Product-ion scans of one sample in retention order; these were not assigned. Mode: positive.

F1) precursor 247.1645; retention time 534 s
strong (>30%): 80.947 124.087
medium (5-30%): 125.090 148.051 148.084 150.061 160.034 165.108 179.129 191.125 208.108

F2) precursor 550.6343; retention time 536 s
strong (>30%): 550.628
medium (5-30%): 298.347
weak (<5%): 80.949 97.003 152.008 190.906 216.924 273.907 377.184 382.044 384.752 530.465 548.341 548.388

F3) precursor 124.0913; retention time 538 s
strong (>30%): 83.061 107.061

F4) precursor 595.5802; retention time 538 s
strong (>30%): 236.238 264.269 576.574
medium (5-30%): 117.093 186.123 224.236 252.270 254.246 265.271 282.277 558.562 559.572 577.572 578.580

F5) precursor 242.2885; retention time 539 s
strong (>30%): 99.117 100.125 173.081 179.978 183.076 184.885 202.087

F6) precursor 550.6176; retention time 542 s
strong (>30%): 298.346
medium (5-30%): 143.991 184.887 190.900 216.929 246.081 282.270 283.133 284.155 329.299 503.031 504.684 541.905 548.632

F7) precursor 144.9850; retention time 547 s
strong (>30%): 121.966
medium (5-30%): 131.960 144.981
weak (<5%): 85.075 122.971

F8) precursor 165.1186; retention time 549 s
strong (>30%): 124.087
medium (5-30%): 107.059 119.977 148.092 149.079
weak (<5%): 83.060 122.071 123.054 123.089 125.074 126.081 137.097 147.114 150.088

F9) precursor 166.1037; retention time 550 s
strong (>30%): 124.086
medium (5-30%): 84.043 85.044 107.061 121.034 125.072 147.091 147.173 148.086 149.070
weak (<5%): 108.060 122.083

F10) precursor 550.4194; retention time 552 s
strong (>30%): 298.348
medium (5-30%): 101.070 157.083 185.130 194.150 216.954 238.027 302.832 339.256 353.201 460.010 514.626 547.338 548.356

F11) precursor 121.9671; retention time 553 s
strong (>30%): 121.967
medium (5-30%): 83.053 103.959

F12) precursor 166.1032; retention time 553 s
strong (>30%): 124.087 166.100
medium (5-30%): 125.082
weak (<5%): 86.045 107.061 108.042 108.053 121.973 132.849 147.080 148.091

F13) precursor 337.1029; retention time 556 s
strong (>30%): 337.105
medium (5-30%): 169.035
weak (<5%): 123.119 128.112 137.133 152.978 178.078 185.104 191.063 208.905 291.157 335.185 335.216

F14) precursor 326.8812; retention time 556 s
strong (>30%): 90.977 158.963
medium (5-30%): 136.088 155.976 190.034 190.966 191.011 212.077 258.890 261.077 261.896 283.185 286.168 325.163

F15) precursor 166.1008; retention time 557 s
strong (>30%): 124.087 166.098
weak (<5%): 74.959 80.952 84.040 99.054 107.060 119.074 125.071 125.087 126.078 148.085 150.076 150.100

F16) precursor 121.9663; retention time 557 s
strong (>30%): 121.966
medium (5-30%): 83.060 84.053

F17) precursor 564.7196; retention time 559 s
strong (>30%): 158.966 226.953 264.274 282.279 310.311 561.337 562.330 564.713
medium (5-30%): 81.029 90.976 352.810 544.511 561.484 562.490

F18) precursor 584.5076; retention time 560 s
strong (>30%): 582.368
medium (5-30%): 118.093 216.909 226.953 233.032 295.880 300.313 312.988 371.821 414.804 559.844 582.524 582.830 582.858

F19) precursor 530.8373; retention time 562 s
strong (>30%): 158.966 226.953
medium (5-30%): 90.976 99.079 188.953 190.899 208.902 227.962 232.117 362.852 368.954 397.986 485.223 529.271

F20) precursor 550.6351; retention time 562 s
strong (>30%): 550.630
medium (5-30%): 264.274 298.345
weak (<5%): 107.968 179.104 217.917 218.908 252.271 269.010 269.924 460.731 530.359 536.417 548.615

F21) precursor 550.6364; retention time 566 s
strong (>30%): 550.629
medium (5-30%): 298.349
weak (<5%): 90.979 179.136 212.038 216.921 219.139 264.266 279.168 296.328 299.347 312.227 369.004 535.592

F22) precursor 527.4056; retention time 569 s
strong (>30%): 327.228 527.404
medium (5-30%): 190.905 224.097 242.898 253.061 279.157 321.139 328.232 329.233 506.480 525.262 525.324 525.449

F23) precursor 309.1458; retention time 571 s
strong (>30%): 80.950 90.974 91.981 107.965 152.954 163.108 185.080 213.985 237.106 237.150 262.856 284.149 307.103 307.192

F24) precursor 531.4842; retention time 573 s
strong (>30%): 226.953 531.485
medium (5-30%): 90.977 106.995 110.103 149.063 152.963 158.964 190.899 367.173 465.448 529.261 529.410 529.467

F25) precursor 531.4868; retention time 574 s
strong (>30%): 531.484
medium (5-30%): 226.948
weak (<5%): 158.966 197.072 197.120 197.978 215.931 234.023 329.003 364.983 365.039 464.995 473.219 485.293

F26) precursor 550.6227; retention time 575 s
strong (>30%): 550.630
medium (5-30%): 298.347
weak (<5%): 121.104 150.936 200.956 216.921 254.246 299.352 302.769 325.211 510.573 547.364 548.376 548.421

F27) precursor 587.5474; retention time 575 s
strong (>30%): 587.550
medium (5-30%): 90.976 178.099 206.146 216.923 337.107 357.868 358.115 359.095 521.416 531.509 553.417 584.756
weak (<5%): 144.987

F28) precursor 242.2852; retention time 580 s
strong (>30%): 242.287
medium (5-30%): 107.970
weak (<5%): 90.977 121.090 152.949 161.975 173.014 213.979

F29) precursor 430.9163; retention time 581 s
strong (>30%): 226.951 429.286
medium (5-30%): 83.089 90.977 158.945 158.962 166.098 184.889 205.116 225.003 227.954 289.224 365.223 428.323

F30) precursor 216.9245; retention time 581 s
strong (>30%): 80.947 90.977 176.121
medium (5-30%): 80.921 128.055 148.010 162.104 177.010 177.108

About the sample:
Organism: Homo sapiens
MS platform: impact
Study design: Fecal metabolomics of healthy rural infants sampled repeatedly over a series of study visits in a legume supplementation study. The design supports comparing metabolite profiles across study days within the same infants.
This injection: extract: ethanol-water (9:1); time: day 0; clinical group: healthy; method: C18 reverse phase, ESI positive, Maxis Impact HD; material: feces
Dataset: Malawi Legume Study
Keywords: Stool, metabolomics
MassIVE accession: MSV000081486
